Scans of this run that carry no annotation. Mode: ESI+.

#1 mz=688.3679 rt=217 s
ms2 = [(105.0722, 3), (133.0847, 2), (219.0856, 2), (233.1080, 2), (245.0942, 3), (285.1675, 8), (329.1225, 2), (395.2205, 3), (403.2130, 5), (411.1943, 2), (413.2187, 2), (415.2239, 2), (431.2308, 21), (483.1729, 4), (503.2977, 5), (511.2473, 4), (533.2756, 3), (549.2663, 12), (551.2838, 35), (628.1304, 2), (671.3447, 47), (688.3705, 100)]

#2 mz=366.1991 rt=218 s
ms2 = [(88.1151, 19), (201.0482, 32), (223.1080, 3), (279.0904, 100), (279.1034, 33), (366.1947, 48)]

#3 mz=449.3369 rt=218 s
ms2 = [(59.0632, 36), (59.0864, 1), (240.9766, 1), (449.3367, 100)]

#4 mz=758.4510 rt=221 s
ms2 = [(88.1114, 11), (184.0722, 4), (221.0830, 2), (415.0421, 5), (758.4520, 100)]

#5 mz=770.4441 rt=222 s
ms2 = [(100.1093, 5), (770.4420, 100)]

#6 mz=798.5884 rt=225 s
ms2 = [(113.1319, 2), (149.0234, 20), (167.0339, 7), (261.1476, 4), (279.1586, 9), (391.2835, 100), (408.3090, 4), (798.5861, 20)]

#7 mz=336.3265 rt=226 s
ms2 = [(95.0870, 8), (149.1264, 9), (189.1605, 5), (224.1979, 5), (235.0709, 11), (267.0020, 6), (301.2911, 18), (319.2967, 13), (319.3216, 9), (336.3218, 100)]

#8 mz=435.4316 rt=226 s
ms2 = [(100.1109, 12), (100.1190, 20), (352.1879, 6), (375.0649, 17), (435.4273, 100)]

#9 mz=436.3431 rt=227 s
ms2 = [(88.1156, 2), (113.1393, 2), (149.0237, 30), (167.0347, 3), (261.1516, 2), (279.1526, 16), (353.2323, 1), (391.2816, 73), (436.3438, 100)]

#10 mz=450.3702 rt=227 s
ms2 = [(59.0624, 100), (60.0823, 11), (88.1130, 7), (149.0256, 4), (266.9951, 23), (267.0251, 12), (341.0555, 76), (391.2734, 21)]

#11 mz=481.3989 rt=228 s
ms2 = [(88.1156, 9), (198.9601, 3), (257.0045, 16), (300.9807, 17), (327.2937, 100), (413.2654, 20), (481.3942, 86)]

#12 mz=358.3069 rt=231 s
ms2 = [(88.1174, 2), (152.0602, 3), (227.0810, 5), (228.0967, 2), (229.0452, 12), (256.9607, 1), (341.0922, 100), (358.3111, 75)]

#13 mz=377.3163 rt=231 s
ms2 = [(98.9746, 6), (149.0257, 2), (214.9498, 5), (256.9632, 100), (256.9947, 2), (317.0298, 8), (340.7663, 4), (377.3154, 18)]

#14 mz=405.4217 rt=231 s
ms2 = [(237.2285, 12), (241.0275, 5), (405.4182, 100)]

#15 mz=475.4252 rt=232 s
ms2 = [(95.0866, 3), (123.1180, 14), (295.1978, 17), (311.0078, 2), (363.1680, 13), (402.3383, 14), (415.1367, 2), (415.2603, 6), (415.2848, 8), (419.2342, 13), (475.4279, 100)]

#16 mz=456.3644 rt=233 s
ms2 = [(127.0736, 14), (176.8920, 3), (333.3127, 19), (344.9431, 9), (351.3242, 20), (361.3005, 4), (361.3160, 2), (439.3427, 100), (456.3604, 80)]

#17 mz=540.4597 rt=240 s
ms2 = [(102.1370, 4), (225.0620, 18), (281.0545, 34), (540.4556, 100)]

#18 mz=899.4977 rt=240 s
ms2 = [(891.3650, 100), (891.4141, 16)]

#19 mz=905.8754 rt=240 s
ms2 = [(649.2087, 1), (651.2169, 2), (652.2297, 2), (690.2412, 2), (691.2449, 2), (692.2363, 1), (767.2867, 3), (768.2820, 2), (769.2878, 3), (770.3043, 7), (807.3166, 2), (808.3452, 2), (809.3384, 2), (810.3239, 5), (885.3656, 18), (886.3684, 22), (887.3748, 8), (888.3743, 100), (889.3799, 5), (903.3831, 4), (905.8693, 11)]

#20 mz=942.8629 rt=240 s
ms2 = [(59.0645, 12), (552.3892, 3), (552.4273, 6), (649.2180, 14), (767.2598, 11), (807.3156, 11), (885.3339, 8), (885.3621, 76), (885.3941, 20), (904.3274, 100), (904.3561, 26), (904.8304, 33), (904.8632, 36), (942.8563, 89)]

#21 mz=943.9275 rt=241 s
ms2 = [(59.0630, 16), (650.2415, 3), (689.2404, 3), (690.2672, 3), (807.3165, 6), (885.3640, 100), (886.3677, 58), (887.3762, 18), (902.3708, 10), (902.4063, 4), (903.4221, 5), (904.3298, 12), (904.8367, 24), (905.3383, 80), (905.8417, 20), (943.9308, 14)]

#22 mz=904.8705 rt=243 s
ms2 = [(650.2144, 1), (651.2188, 2), (690.2429, 2), (691.2475, 2), (767.2887, 1), (768.2946, 3), (769.2950, 7), (808.3210, 2), (809.3267, 6), (885.3671, 13), (886.3664, 7), (887.3732, 100), (888.3761, 19), (889.3785, 2), (904.8668, 4)]

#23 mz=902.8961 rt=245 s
ms2 = [(571.1619, 1), (649.2094, 4), (689.2407, 5), (690.2435, 1), (729.2722, 1), (767.2870, 11), (768.2907, 3), (807.3188, 8), (808.3228, 3), (885.3633, 100), (886.3671, 58), (887.3678, 2), (902.8923, 2)]

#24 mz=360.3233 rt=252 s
ms2 = [(77.0391, 2), (85.0303, 2), (88.1103, 1), (105.0329, 17), (156.9649, 1), (163.0746, 78), (240.9950, 7), (277.1158, 3), (299.9485, 5), (325.1046, 5), (325.3095, 4), (343.0999, 21), (343.1566, 18), (360.3226, 100)]

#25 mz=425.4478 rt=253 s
ms2 = [(59.0630, 19), (84.0835, 9), (88.1146, 100), (89.1221, 2), (90.0633, 7), (128.0689, 4), (133.0862, 9), (155.0047, 8), (215.0227, 29), (239.1473, 18), (240.1520, 18), (327.2907, 21), (338.3389, 11), (407.2609, 4), (407.3306, 8), (408.3397, 16), (425.4451, 91)]

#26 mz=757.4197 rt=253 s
ms2 = [(59.0616, 2), (616.1883, 13), (661.1295, 18), (757.4236, 100)]

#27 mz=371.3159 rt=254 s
ms2 = [(57.0718, 1), (59.0641, 36), (73.0324, 4), (83.0520, 4), (84.0861, 3), (88.1139, 20), (101.0627, 22), (129.0541, 44), (147.0629, 5), (241.1784, 17), (250.8620, 7), (250.9101, 9), (251.0246, 7), (266.9655, 5), (267.0070, 5), (313.1752, 2), (354.1458, 3), (354.2375, 10), (355.0623, 47), (371.3168, 100)]

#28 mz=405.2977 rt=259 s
ms2 = [(123.1112, 9), (149.0246, 100), (194.9289, 23), (222.8808, 24), (238.9189, 57), (241.0167, 29), (256.9658, 30), (257.0233, 17), (275.1621, 13), (322.9874, 19), (342.8530, 5), (342.9575, 15), (344.8984, 20), (345.0152, 18), (360.9524, 10), (405.2976, 91)]

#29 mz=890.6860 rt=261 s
ms2 = [(137.1329, 1), (245.2191, 1), (307.2635, 33), (381.3012, 1), (425.3382, 2), (469.3528, 3), (531.3811, 5), (575.4151, 37), (828.8682, 1), (837.6248, 2), (850.2976, 1), (855.6222, 6), (855.6493, 6), (855.6904, 5), (860.0197, 2), (873.6571, 31), (890.6833, 100)]

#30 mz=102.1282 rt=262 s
ms2 = [(58.0693, 2), (60.0463, 25), (60.0842, 20), (74.0982, 1), (102.1297, 100)]

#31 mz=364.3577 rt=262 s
ms2 = [(55.0559, 3), (281.1713, 5), (364.3527, 100)]

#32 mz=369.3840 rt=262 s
ms2 = [(197.1266, 4), (265.0082, 21), (309.1845, 22), (324.3211, 100), (324.3526, 12), (352.1901, 18)]

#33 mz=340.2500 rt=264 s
ms2 = [(57.0745, 7), (73.0300, 5), (88.1128, 3), (99.9795, 3), (102.1294, 6), (121.0658, 3), (211.0962, 33), (219.8749, 7), (220.1408, 2), (257.9745, 5), (279.9719, 5), (340.2535, 100)]

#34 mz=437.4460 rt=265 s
ms2 = [(71.0880, 3), (83.0872, 13), (88.1110, 8), (88.1175, 7), (100.1143, 67), (149.0242, 44), (150.0271, 35), (167.0352, 3), (256.9590, 7), (256.9689, 17), (261.1375, 4), (279.1611, 29), (280.1652, 13), (354.2014, 7), (376.2858, 10), (377.2955, 34), (391.2639, 5), (391.2974, 13), (392.2795, 25), (392.2946, 24), (437.4475, 100)]

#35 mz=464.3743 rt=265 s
ms2 = [(74.0980, 17), (88.1088, 3), (391.3867, 5), (429.2456, 8), (447.1292, 9), (464.3694, 100)]

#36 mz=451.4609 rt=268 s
ms2 = [(59.0654, 8), (60.0834, 4), (88.1125, 9), (102.1304, 2), (114.0951, 4), (135.1242, 4), (173.0849, 4), (223.0664, 5), (368.1818, 3), (389.2488, 17), (391.2618, 100), (451.4610, 34)]

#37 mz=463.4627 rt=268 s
ms2 = [(71.0876, 1), (88.1138, 4), (123.1167, 2), (179.0005, 1), (180.0056, 1), (324.3184, 2), (342.0100, 6), (364.3586, 6), (390.3756, 15), (428.2561, 15), (430.0982, 5), (445.3537, 11), (445.3932, 5), (446.1328, 3), (446.2585, 1), (446.4315, 1), (463.4630, 100)]

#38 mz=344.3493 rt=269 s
ms2 = [(88.1149, 1), (89.0628, 2), (98.9857, 9), (133.0858, 3), (152.0644, 1), (153.0673, 1), (174.9925, 8), (215.0252, 2), (215.0464, 1), (233.0369, 2), (251.0029, 8), (251.0454, 2), (327.0070, 15), (327.0461, 1), (327.0783, 30), (327.2004, 10), (344.3511, 100)]

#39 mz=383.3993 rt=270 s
ms2 = [(88.1145, 10), (240.0537, 7), (254.1498, 2), (271.1452, 2), (296.1691, 10), (383.4010, 100)]

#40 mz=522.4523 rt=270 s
ms2 = [(88.1139, 100), (132.1397, 45), (360.3171, 13), (361.3316, 48), (376.3003, 13), (416.2798, 84), (462.3238, 25), (522.4491, 91)]

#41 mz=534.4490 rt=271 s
ms2 = [(83.0886, 7), (88.1123, 2), (100.1127, 29), (360.3252, 7), (361.3219, 33), (376.2839, 16), (435.3455, 71), (439.1264, 32), (474.2591, 21), (517.2346, 26), (534.4464, 100)]

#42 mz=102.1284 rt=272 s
ms2 = [(58.0669, 1), (60.0467, 23), (60.0831, 23), (74.0989, 1), (102.1293, 100)]

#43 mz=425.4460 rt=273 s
ms2 = [(59.0620, 4), (59.0711, 3), (88.0779, 8), (88.1137, 100), (102.1247, 3), (239.1597, 12), (240.1556, 10), (244.9184, 4), (324.1989, 5), (365.2580, 2), (407.3816, 5), (408.3544, 13), (425.4442, 37)]

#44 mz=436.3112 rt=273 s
ms2 = [(57.0689, 2), (149.0229, 60), (167.0369, 7), (261.1441, 15), (271.9753, 2), (279.1587, 7), (331.9783, 5), (375.9469, 5), (376.0522, 3), (376.2830, 41), (376.3070, 14), (391.2869, 71), (419.3156, 37), (419.3837, 8), (436.3166, 100)]

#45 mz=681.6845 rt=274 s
ms2 = [(344.3524, 100), (506.4807, 9), (664.4559, 5), (681.6840, 15)]

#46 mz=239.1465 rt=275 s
ms2 = [(77.0365, 9), (80.9488, 10), (84.0873, 43), (105.0345, 68), (137.0358, 25), (152.9222, 7), (155.0429, 84), (163.0764, 98), (169.0992, 61), (170.0807, 28), (197.0897, 100)]

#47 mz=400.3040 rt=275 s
ms2 = [(73.0321, 7), (88.1139, 57), (89.0616, 7), (121.0670, 8), (123.1150, 7), (124.1213, 5), (133.0862, 18), (165.0858, 7), (177.1120, 7), (209.1196, 14), (233.1890, 6), (271.1510, 61), (327.2032, 16), (327.2155, 10), (339.9648, 5), (339.9824, 7), (341.1024, 6), (355.2000, 13), (383.1983, 11), (383.2759, 100), (383.3400, 5), (400.3079, 83)]

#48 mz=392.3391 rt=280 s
ms2 = [(57.0725, 3), (71.0880, 3), (72.0915, 2), (113.1324, 3), (114.1390, 1), (121.0296, 2), (122.0305, 1), (149.0236, 100), (150.0267, 50), (167.0332, 13), (168.0378, 5), (261.1521, 1), (271.9377, 3), (279.1588, 4), (280.1632, 6), (392.3355, 2)]

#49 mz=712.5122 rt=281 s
ms2 = [(88.1100, 12), (413.2828, 14), (652.1297, 41), (712.5153, 100)]

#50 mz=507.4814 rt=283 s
ms2 = [(81.0668, 1), (88.1135, 16), (89.1125, 2), (89.1201, 3), (117.1027, 1), (123.1150, 3), (171.1350, 1), (327.0064, 1), (420.2666, 1), (433.3861, 4), (434.3875, 16), (447.3709, 4), (505.7862, 2), (507.4773, 100)]

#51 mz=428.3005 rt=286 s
ms2 = [(100.1107, 3), (102.1303, 14), (121.0641, 3), (165.0888, 9), (177.1088, 5), (271.1535, 39), (299.1492, 14), (410.3644, 11), (428.2998, 100)]

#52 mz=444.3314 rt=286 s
ms2 = [(101.0584, 9), (121.0652, 14), (315.1793, 96), (323.9617, 31), (371.2237, 6), (427.3034, 82), (427.3250, 36), (427.3801, 65), (444.3288, 100)]

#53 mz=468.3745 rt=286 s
ms2 = [(88.1180, 65), (283.1609, 17), (283.1774, 100), (283.1893, 66), (410.3173, 100), (451.3571, 42)]

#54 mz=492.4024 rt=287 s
ms2 = [(60.0860, 4), (100.1189, 6), (101.1102, 2), (102.1283, 100), (307.1101, 7), (325.2166, 6), (363.1735, 12), (419.2336, 15), (419.2555, 3), (475.3040, 32), (492.4019, 95)]

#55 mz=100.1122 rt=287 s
ms2 = [(53.0407, 6), (55.0572, 90), (58.0664, 2), (58.0711, 2), (83.0875, 81), (83.1110, 1), (83.1155, 2), (100.1138, 100)]

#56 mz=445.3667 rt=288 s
ms2 = [(165.0963, 11), (296.9896, 20), (341.0232, 47), (410.3762, 26), (428.3084, 100), (428.3671, 35), (428.4006, 29)]

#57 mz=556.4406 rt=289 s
ms2 = [(89.0584, 5), (133.0879, 7), (177.1130, 2), (371.2360, 48), (414.2718, 1), (539.4180, 19), (556.4395, 100)]

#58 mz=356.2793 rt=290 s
ms2 = [(73.0301, 37), (88.1108, 5), (89.0590, 3), (121.0634, 34), (133.0868, 22), (147.0852, 2), (165.0923, 11), (177.1149, 13), (195.1210, 2), (205.1076, 11), (227.1313, 100), (242.9262, 5), (283.1735, 55), (283.1868, 17), (293.1641, 14), (311.1625, 26), (339.2693, 9), (356.2782, 73)]

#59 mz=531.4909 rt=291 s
ms2 = [(123.1107, 1), (311.2238, 2), (351.1376, 1), (458.4018, 4), (458.4253, 2), (471.2415, 2), (514.4727, 3), (529.7981, 3), (531.4877, 100)]

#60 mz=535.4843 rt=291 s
ms2 = [(100.1129, 3), (123.1146, 4), (256.9603, 3), (373.3317, 2), (419.2311, 7), (434.2344, 7), (436.4416, 20), (440.1277, 7), (475.2909, 21), (535.4830, 100)]

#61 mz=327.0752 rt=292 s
ms2 = [(80.9741, 5), (98.9866, 55), (174.9929, 40), (250.9990, 100)]

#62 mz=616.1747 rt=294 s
ms2 = [(498.1467, 5), (557.1459, 6), (557.1668, 11), (557.1896, 5), (616.1812, 100)]

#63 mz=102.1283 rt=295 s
ms2 = [(58.0687, 2), (60.0478, 28), (60.0839, 22), (102.1297, 100)]

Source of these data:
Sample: method: QTOF positive mode; run type: pooled QC
Dataset: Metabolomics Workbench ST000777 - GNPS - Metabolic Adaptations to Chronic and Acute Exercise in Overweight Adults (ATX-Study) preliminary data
